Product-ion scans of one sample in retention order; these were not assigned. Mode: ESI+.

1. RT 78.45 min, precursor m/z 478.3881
211.117 1
275.150 2
289.090 1
361.315 1
378.701 1
381.373 1
390.465 1
391.263 1
404.302 1
415.272 2
418.276 4
419.400 3
420.248 2
421.244 1
432.701 7
433.326 100
436.342 2
442.326 3
443.248 2
450.385 1
460.332 26
461.353 7

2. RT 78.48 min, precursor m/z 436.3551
100.102 51
113.112 1
123.084 1
151.081 1
175.158 1
210.913 1
306.192 1
322.895 3
324.022 3
324.998 6
335.262 1
337.339 2
376.298 4
377.260 2
378.264 3
379.299 2
391.260 100
400.378 3
401.331 2
417.692 6
418.377 19
419.320 8

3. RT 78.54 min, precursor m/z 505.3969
181.058 5
207.174 7
219.120 5
239.181 5
357.294 6
375.134 6
393.201 13
417.324 5
423.440 4
429.484 5
431.380 5
443.493 5
445.521 22
447.301 22
463.522 9
469.543 6
470.472 7
487.381 100
488.421 16
489.217 8
496.832 14
497.477 6

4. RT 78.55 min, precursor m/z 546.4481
141.142 2
223.214 1
284.242 1
447.389 100
448.262 2
453.403 1
465.497 1
488.522 3
502.380 1
510.307 1
511.253 2
512.379 1
527.647 2
528.531 8
529.480 16
530.513 1

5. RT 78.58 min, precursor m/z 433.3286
127.075 60
141.066 70
148.968 18
167.091 3
209.094 4
210.904 8
275.166 98
289.115 100
293.187 28
307.217 29
318.966 6
319.954 2
320.958 50
322.022 3
322.953 37
323.965 3
345.198 2
373.359 4
375.268 4
397.322 3
415.364 20
416.289 8

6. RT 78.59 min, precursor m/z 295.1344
123.130 7
137.150 4
149.065 6
151.175 4
167.112 3
177.219 3
179.185 6
183.118 3
207.091 5
219.161 3
221.227 3
233.161 2
235.206 13
237.057 100
237.980 7
249.261 8
253.214 6
259.147 13
263.269 4
267.244 5
277.161 82
278.194 4

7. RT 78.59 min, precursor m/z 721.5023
100.112 5
138.945 2
184.072 100
185.076 12
282.912 2
310.192 2
540.393 2
560.991 2
707.821 2

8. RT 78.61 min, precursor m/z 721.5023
184.096 51
185.090 11
251.142 6
389.456 6
445.404 6
575.464 7
578.586 11
579.483 7
589.375 7
591.353 23
597.576 9
605.494 7
623.676 11
647.551 9
659.808 7
661.397 72
663.352 16
664.724 8
685.454 8
702.689 18
703.579 100
704.540 12

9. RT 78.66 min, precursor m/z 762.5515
183.969 35
184.921 2
504.914 1
577.556 3
607.418 11
663.482 100
664.420 3
702.638 2
704.556 1
743.756 1
744.766 7
745.732 3

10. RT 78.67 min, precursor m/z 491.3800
137.063 4
333.109 4
377.270 5
391.458 5
392.415 8
403.265 12
417.319 6
431.378 22
432.502 5
433.291 18
434.243 6
435.218 14
445.450 6
446.422 9
447.425 4
449.820 11
455.366 6
456.281 7
463.569 5
473.439 100
474.510 14
482.903 10

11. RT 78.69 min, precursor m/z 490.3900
329.230 7
391.260 100
392.153 6
409.279 7
415.410 7
427.298 13
430.339 17
431.368 11
432.284 15
439.423 8
444.478 8
445.420 39
446.392 7
448.434 11
450.084 13
454.280 13
455.406 16
471.743 13
472.413 100
473.436 60
474.304 7
481.528 10

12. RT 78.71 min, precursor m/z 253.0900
95.085 2
100.112 5
108.926 45
109.101 3
116.967 5
121.101 2
123.080 2
123.116 2
126.936 11
132.962 15
149.132 2
150.973 4
168.983 100
179.067 2
193.001 2
195.035 8
195.100 2
211.030 23
211.152 2
217.158 3
235.166 3
235.201 2

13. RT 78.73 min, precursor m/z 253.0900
95.124 2
123.041 3
137.134 2
141.086 2
151.191 2
165.126 2
168.960 9
175.109 2
177.125 3
179.148 3
181.148 2
189.100 2
193.019 14
195.000 22
196.010 2
197.144 4
207.187 4
210.942 100
217.115 12
225.229 2
235.181 52
236.161 3

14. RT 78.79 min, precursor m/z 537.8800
281.154 20
282.032 11
283.046 12
299.268 2
419.866 16
437.425 2
439.388 2
461.454 2
477.703 15
478.866 22
480.110 4
481.347 2
493.516 2
496.249 2
501.473 3
502.394 2
504.068 25
505.124 39
519.464 24
520.245 70
521.168 100
522.121 2

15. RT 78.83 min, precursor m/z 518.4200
181.224 8
255.076 8
325.386 6
357.190 12
387.342 7
388.337 7
392.426 6
401.430 7
419.415 71
433.338 11
444.430 9
455.310 8
457.726 8
458.372 18
459.382 10
460.393 26
473.182 45
483.411 22
499.524 20
500.423 100
501.385 61
502.350 9

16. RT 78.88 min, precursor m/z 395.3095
109.077 13
111.071 5
123.028 12
137.068 5
151.078 18
165.095 10
191.077 5
193.172 8
223.159 5
233.169 7
279.158 5
281.217 5
289.281 5
307.073 12
321.182 8
331.306 5
335.209 20
337.325 13
349.284 13
359.383 21
377.268 100
378.197 21

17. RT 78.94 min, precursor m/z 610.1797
100.112 6
149.044 19
167.054 6
221.083 28
225.041 3
239.093 15
255.230 2
266.997 6
268.977 1
281.050 16
283.262 10
285.008 40
299.060 22
311.293 1
326.963 2
339.039 1
344.975 5
355.068 100
400.982 12
415.035 7
418.993 9
489.056 1

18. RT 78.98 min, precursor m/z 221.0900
113.036 2
119.019 6
130.918 2
133.051 4
135.168 5
137.087 4
147.169 6
149.168 3
159.176 3
161.123 54
163.181 28
164.029 3
165.119 13
176.180 2
177.115 5
179.066 21
179.975 4
185.086 8
189.018 2
193.094 14
203.090 100
204.096 9

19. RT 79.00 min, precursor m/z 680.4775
311.295 3
486.341 2
487.144 6
549.554 3
550.475 4
562.939 3
563.633 3
568.570 4
606.382 8
608.531 5
617.739 5
620.535 6
621.578 3
622.629 7
624.478 23
626.953 10
635.630 7
644.859 6
645.614 8
661.501 5
662.544 100
663.479 27

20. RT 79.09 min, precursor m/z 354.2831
100.131 1
103.087 100
119.088 1
175.094 70
294.178 1
336.389 6
337.239 29
337.889 1

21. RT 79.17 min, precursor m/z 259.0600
113.063 5
137.184 7
147.068 5
150.938 6
156.968 13
159.148 7
171.103 5
183.141 7
185.192 20
187.105 5
193.182 5
197.972 7
199.239 31
201.164 5
214.126 11
215.208 15
216.152 4
217.190 58
227.006 22
231.256 13
241.241 100
242.213 30

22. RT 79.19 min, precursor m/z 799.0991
184.009 25
411.019 6
429.170 8
525.606 12
605.211 11
613.552 6
637.090 6
657.695 15
669.449 5
697.799 6
738.561 7
739.616 100
740.748 48
741.836 7
753.190 9
755.557 27
756.665 7
763.671 11
765.642 6
780.710 46
781.778 70
782.782 7

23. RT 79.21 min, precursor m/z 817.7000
183.964 100
185.012 14
186.052 4
439.191 1
455.293 1
625.489 1
632.656 3
676.688 2
677.608 3
723.519 1
739.781 1
743.647 2
753.846 1
757.740 6
758.753 3
759.627 5
775.706 2
781.116 1
781.857 2
798.900 6
799.818 39
800.792 6

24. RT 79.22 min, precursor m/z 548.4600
97.064 5
100.112 100
101.114 14
106.008 3
109.101 4
110.060 3
121.101 5
123.080 3
147.822 3
305.134 4
306.140 5
341.299 4
342.295 3
435.302 3
530.492 4
548.453 6

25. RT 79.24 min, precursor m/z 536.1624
100.112 7
147.065 5
149.044 71
167.055 15
221.083 13
223.062 7
225.042 9
239.093 7
261.905 5
281.050 74
299.060 100
302.908 4
320.917 7
326.964 12
341.016 9
344.974 35
358.842 10
359.026 12
392.848 5
415.034 14
417.855 25
476.869 4

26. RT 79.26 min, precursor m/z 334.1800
91.108 37
97.064 100
115.076 65
123.080 90
151.197 38
166.813 34
169.085 42
175.946 42
283.828 45
316.189 82
316.226 88
319.206 42

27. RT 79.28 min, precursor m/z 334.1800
97.105 31
99.012 16
101.040 42
109.118 21
111.099 18
113.085 23
115.132 33
123.157 21
141.108 14
149.117 16
167.026 30
169.109 25
171.203 21
204.192 10
257.224 10
271.222 18
274.215 18
289.190 13
292.203 13
299.195 21
316.247 94
317.141 100

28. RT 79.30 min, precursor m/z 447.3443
83.105 2
99.058 14
141.066 66
149.034 5
289.056 100
289.892 1
307.148 34
429.397 2
431.156 2

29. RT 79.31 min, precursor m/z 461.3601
98.943 2
100.112 8
112.130 2
116.056 2
149.022 100
167.032 4
195.097 3
203.049 2
255.118 6
285.875 2
316.796 2
387.170 10
389.251 5
441.776 2

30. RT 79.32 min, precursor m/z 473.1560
100.112 3
103.075 13
104.078 3
116.967 14
123.041 2
123.080 2
134.978 3
139.997 2
181.083 3
195.035 100
209.078 3
214.948 2
237.082 30
255.119 4
262.854 2
267.117 3
269.138 2
323.926 2
341.157 2
361.155 6
417.217 13
459.189 2

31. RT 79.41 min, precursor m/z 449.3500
85.086 28
86.117 13
99.038 24
100.110 12
140.994 83
142.036 53
143.010 20
148.983 5
289.156 35
290.122 100
291.140 92
307.183 6
308.128 30
309.149 40
361.264 8
389.276 22
391.250 9
403.419 6
413.379 9
431.294 81
432.265 9
433.167 13

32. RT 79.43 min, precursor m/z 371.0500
111.097 4
128.981 17
147.064 12
195.039 22
237.155 3
241.121 13
253.046 3
255.128 3
259.179 46
268.328 8
269.015 5
283.211 3
295.013 9
311.139 9
312.148 4
313.200 5
325.373 3
329.028 100
352.294 7
353.179 40
354.275 7
355.086 50

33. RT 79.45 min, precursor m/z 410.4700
100.114 13
123.043 7
216.926 72
280.211 6
311.239 7
323.344 6
336.362 5
337.300 5
347.345 7
350.197 30
351.151 9
352.226 9
353.131 10
364.340 7
365.265 9
366.190 6
368.270 7
369.116 12
374.309 13
375.322 6
392.265 100
393.237 72

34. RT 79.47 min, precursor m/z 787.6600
184.024 100
184.910 4
393.400 2
429.270 2
629.507 2
646.751 2
655.679 2
657.439 2
659.487 2
699.454 3
713.616 2
727.601 6
728.860 3
729.764 3
730.561 2
743.624 4
744.749 2
745.663 2
751.713 5
768.946 6
769.817 42
770.877 4

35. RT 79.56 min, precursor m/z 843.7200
183.967 100
185.138 2
393.079 8
509.244 2
561.455 2
604.650 2
649.109 3
658.735 5
671.690 2
687.655 3
713.578 3
727.742 2
742.018 2
758.541 12
781.852 4
783.756 17
784.854 5
785.745 5
797.609 3
807.964 3
825.780 63
826.816 11

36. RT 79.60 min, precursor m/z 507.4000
137.093 3
225.151 3
253.254 3
271.129 3
377.384 4
408.356 3
419.350 6
431.363 3
433.359 5
445.456 4
447.264 16
448.387 10
449.814 25
461.431 22
462.394 100
463.365 3
471.531 10
472.401 3
488.561 5
489.476 77
490.362 10
498.483 3

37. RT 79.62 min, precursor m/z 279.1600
109.127 3
123.071 6
125.028 3
135.051 3
137.104 3
148.956 26
161.100 3
166.939 10
175.124 3
179.057 3
181.088 3
191.150 3
204.989 100
219.034 9
221.071 10
223.143 8
233.225 9
235.180 3
237.071 8
243.122 13
261.166 77
262.264 3

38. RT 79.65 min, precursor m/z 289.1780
88.092 8
97.090 7
106.079 48
149.119 11
173.118 6
176.919 7
189.127 9
191.115 8
207.106 4
226.092 6
227.224 11
229.013 69
230.073 11
231.135 22
232.111 5
233.088 5
246.141 7
247.181 5
261.312 10
271.184 100
272.119 43
273.059 8

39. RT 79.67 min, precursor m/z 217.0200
98.958 5
105.039 6
115.100 7
121.131 7
125.119 5
133.140 4
135.103 6
142.970 8
155.076 59
155.885 5
157.038 85
158.000 31
159.191 11
161.081 5
171.831 5
173.144 58
175.059 24
176.070 36
185.148 16
189.179 12
199.068 100
200.106 10

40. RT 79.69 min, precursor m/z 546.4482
127.096 1
232.919 1
364.201 1
372.220 1
431.287 1
447.325 100
448.381 2
458.436 1
461.265 1
486.212 1
488.423 4
510.450 2
511.435 2
527.859 2
528.535 14
529.414 14
530.691 1
537.463 1

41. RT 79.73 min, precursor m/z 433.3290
99.046 15
127.067 67
141.059 69
148.990 20
167.041 3
209.023 6
210.954 6
275.075 100
289.088 94
293.139 33
307.185 21
318.956 9
320.931 52
321.841 4
322.935 41
345.161 3
373.342 4
375.309 4
397.309 2
414.408 4
415.333 28
416.281 6

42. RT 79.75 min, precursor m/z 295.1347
123.069 9
137.033 8
149.190 7
151.030 4
165.163 4
177.117 4
179.155 5
193.160 4
207.162 5
220.991 8
235.138 15
237.061 83
238.248 4
239.204 3
241.228 3
249.163 8
253.129 7
259.275 8
263.293 4
267.267 4
277.147 100
278.133 6

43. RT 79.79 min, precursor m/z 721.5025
183.953 54
185.026 11
403.264 11
517.337 11
533.475 19
549.394 12
603.456 16
605.295 12
623.676 17
633.581 16
645.600 10
647.573 11
661.494 65
663.642 20
665.651 13
676.779 19
679.654 11
685.573 14
686.405 11
687.552 12
703.565 100
704.693 20

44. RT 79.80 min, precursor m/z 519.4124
197.086 8
255.148 9
281.137 8
283.269 6
313.222 14
325.232 7
387.315 14
389.342 8
419.356 8
420.333 12
431.361 8
445.389 8
459.365 30
461.445 19
473.962 12
475.352 8
477.135 6
483.446 7
500.516 16
501.443 100
502.318 23
503.143 10

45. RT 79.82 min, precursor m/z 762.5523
184.018 36
185.078 1
506.263 1
577.601 3
607.404 9
621.612 2
645.618 1
663.487 100
664.344 2
717.841 1
719.609 2
743.951 2
744.727 8
745.795 2

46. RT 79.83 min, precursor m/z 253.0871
95.085 3
100.112 8
108.926 74
109.101 5
116.968 10
121.100 2
123.080 4
123.116 3
126.937 14
132.962 25
149.132 4
150.972 5
168.983 100
179.067 3
193.122 3
195.035 10
195.100 3
211.030 19
211.153 3
217.157 3
235.165 3
235.201 2

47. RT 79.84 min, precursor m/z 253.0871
123.021 5
125.094 3
137.002 2
150.971 4
165.126 3
169.054 11
174.999 3
177.102 2
179.088 5
183.227 2
192.968 19
195.020 23
197.174 5
207.214 6
209.162 2
210.144 2
210.952 100
211.814 3
217.096 12
225.166 3
235.094 56
236.056 4

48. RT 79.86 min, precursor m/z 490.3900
360.053 6
391.312 96
392.038 6
395.348 5
402.174 8
427.321 7
429.723 7
430.438 19
431.380 8
432.237 24
433.433 11
434.243 7
439.364 9
445.427 30
449.189 6
450.051 10
453.034 6
454.525 8
455.225 22
472.399 100
473.359 61
481.531 7

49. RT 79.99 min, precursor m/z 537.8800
281.023 21
282.046 13
283.097 15
299.252 3
419.829 15
437.430 2
449.119 2
463.275 2
475.443 2
477.314 5
478.061 13
478.961 23
480.268 2
481.388 3
492.430 3
502.508 2
503.280 3
504.120 18
505.109 34
520.014 97
521.133 100
522.086 2

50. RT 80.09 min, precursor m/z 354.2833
103.074 100
175.053 70
335.266 2
337.225 29
337.848 1

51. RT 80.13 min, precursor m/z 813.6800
183.998 100
627.549 2
628.574 19
629.621 1
630.859 1
673.548 3
674.623 1
701.756 1
711.853 1
728.582 3
751.765 1
753.546 4
754.603 3
755.668 2
777.892 1
794.976 4
795.732 30
796.641 3

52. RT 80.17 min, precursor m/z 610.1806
100.112 4
147.064 2
149.044 17
167.054 3
221.083 27
225.042 3
239.093 12
255.230 2
266.997 5
268.976 1
281.049 14
283.262 10
285.008 30
299.060 19
311.292 2
339.037 1
344.974 5
355.068 100
400.983 12
415.034 9
418.993 7
489.048 2

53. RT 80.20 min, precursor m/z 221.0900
90.952 1
102.952 1
104.968 3
116.968 2
118.983 32
132.999 2
136.994 1
160.926 2
161.030 29
179.040 8
203.141 1
221.087 100

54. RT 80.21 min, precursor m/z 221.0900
59.082 4
107.035 4
111.091 3
121.156 2
123.108 5
125.038 10
133.121 4
149.133 3
151.095 7
153.098 2
160.997 28
163.071 8
165.173 11
175.071 12
176.218 3
177.077 4
177.988 3
179.151 25
180.057 2
193.181 9
203.103 100
204.056 8

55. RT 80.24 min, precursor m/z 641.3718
194.983 25
283.340 35
284.120 14
311.370 17
405.234 13
437.315 15
447.411 10
469.401 11
511.446 12
553.287 13
565.440 12
567.537 12
581.449 37
583.350 35
584.471 15
597.612 20
599.153 13
605.468 12
606.484 14
622.843 36
623.606 100
624.445 26

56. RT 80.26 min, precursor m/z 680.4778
486.898 6
534.579 4
550.493 5
563.449 3
581.750 4
592.449 3
604.447 6
606.536 10
608.443 5
617.597 4
620.469 10
621.619 4
622.594 13
623.478 5
624.427 35
626.969 18
635.687 7
644.730 7
645.526 9
661.622 8
662.498 100
663.483 35

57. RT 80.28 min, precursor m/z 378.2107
97.020 18
99.052 9
111.128 9
115.058 17
123.092 16
141.068 14
248.132 11
289.214 10
315.137 10
318.259 30
319.176 26
320.156 15
332.386 10
333.295 20
334.126 8
335.332 9
336.341 9
342.334 14
343.294 13
359.350 32
360.272 100
361.269 80

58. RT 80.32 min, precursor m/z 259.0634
109.099 6
115.154 6
135.082 6
137.125 10
157.130 7
163.141 5
171.183 4
175.121 10
177.212 9
185.067 11
197.974 5
199.130 34
200.155 12
201.192 11
203.150 9
213.251 14
217.132 45
218.116 5
223.199 15
230.827 11
241.143 100
242.096 37

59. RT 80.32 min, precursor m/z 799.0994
100.112 13
120.966 5
123.117 5
146.981 16
179.129 4
184.072 100
185.076 8
271.023 4
276.796 4
287.853 5
300.034 4
314.924 9
320.219 4
333.807 5
349.130 5
428.065 7
429.064 46
523.176 4
593.588 5
739.559 13
740.564 7
774.132 4

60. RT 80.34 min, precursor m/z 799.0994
184.080 25
428.894 14
525.559 6
605.058 14
616.707 7
657.690 17
669.359 11
683.697 6
711.873 8
725.751 7
738.685 13
739.624 100
740.640 62
741.548 9
753.678 6
755.669 23
756.633 7
762.884 8
763.818 8
780.807 49
781.748 62
782.545 8

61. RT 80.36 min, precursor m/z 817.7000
184.003 100
185.013 18
186.048 5
559.529 2
632.611 3
676.607 4
677.655 5
678.582 2
687.308 2
700.658 2
743.782 2
757.698 8
758.784 3
759.694 7
769.625 2
771.796 2
781.749 1
782.727 3
798.927 5
799.788 38
800.691 5
808.472 2

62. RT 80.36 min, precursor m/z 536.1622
100.112 6
147.065 5
149.044 67
167.055 13
221.083 11
223.062 10
225.041 4
239.093 6
281.050 83
299.060 100
302.907 4
320.918 7
322.914 4
326.964 7
341.016 11
344.974 27
358.842 6
359.027 13
415.034 41
417.855 24
451.860 4
476.868 18

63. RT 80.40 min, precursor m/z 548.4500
305.214 12
306.175 11
418.392 14
419.382 6
448.340 20
449.310 51
464.216 8
472.274 8
475.566 14
486.335 6
488.439 23
489.458 12
490.436 21
491.560 7
503.430 6
505.411 6
506.324 8
512.477 13
513.254 13
529.776 22
530.505 100
531.413 63

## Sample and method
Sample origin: Mus musculus
Mass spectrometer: LTQ Orbitrap Velos
Time: 4 days
Method: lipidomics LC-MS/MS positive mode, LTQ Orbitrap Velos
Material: lung
Data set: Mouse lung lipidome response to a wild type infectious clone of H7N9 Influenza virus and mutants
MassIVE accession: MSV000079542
